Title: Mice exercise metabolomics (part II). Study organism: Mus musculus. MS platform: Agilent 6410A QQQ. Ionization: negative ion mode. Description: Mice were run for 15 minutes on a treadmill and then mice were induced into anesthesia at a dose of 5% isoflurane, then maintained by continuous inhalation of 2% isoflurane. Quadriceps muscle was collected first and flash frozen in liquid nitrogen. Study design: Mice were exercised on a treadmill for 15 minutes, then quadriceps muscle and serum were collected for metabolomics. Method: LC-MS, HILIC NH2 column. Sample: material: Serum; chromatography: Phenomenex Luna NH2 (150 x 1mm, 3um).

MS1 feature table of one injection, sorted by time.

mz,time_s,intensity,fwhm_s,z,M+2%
193.060,1841,1.8e3,6,-,-
272.891,1841,1.6e3,11,-,-
211.937,1841,8.3e2,16,-,-
135.974,1841,8.2e2,9,-,-
130.999,1841,7.2e2,12,-,-
388.824,1842,7.4e2,10,-,-
341.040,1842,7.4e2,9,-,-
325.022,1843,1.8e3,39,-,-
345.090,1843,9.3e2,7,-,-
233.932,1844,1.9e3,11,-,-
143.111,1844,1.8e3,46,-,-
136.940,1844,1.3e3,32,-,-
257.933,1844,8.4e2,15,-,-
396.868,1844,6.8e2,38,-,-
235.185,1845,1.2e3,7,-,-
289.910,1845,7.4e2,6,-,-
173.959,1846,1.1e3,17,-,-
334.148,1846,7.9e2,7,-,-
196.913,1847,7.6e2,9,-,-
284.278,1847,7.2e2,11,-,-
272.886,1848,1.6e3,20,-,-
644.957,1848,8.1e2,14,-,-
234.925,1850,1.6e3,24,-,-
259.922,1850,8.9e2,7,-,-
280.984,1850,7.5e2,8,-,-
968.000,1850,6.7e2,32,-,-
257.927,1851,9.4e2,38,-,-
544.968,1851,7.0e2,52,-,-
195.036,1851,6.9e2,13,-,-
130.994,1852,1.0e3,22,-,-
180.993,1852,8.2e2,14,-,-
332.922,1852,7.2e2,13,-,-
174.958,1853,1.1e3,47,-,-
330.977,1853,9.6e2,8,-,-
234.005,1853,7.6e2,17,-,-
211.067,1853,6.7e2,9,-,-
59.016,1855,1.3e3,55,-,-
197.810,1856,2.0e3,17,-,-
292.893,1856,8.7e2,28,-,-
193.057,1857,1.9e3,15,-,-
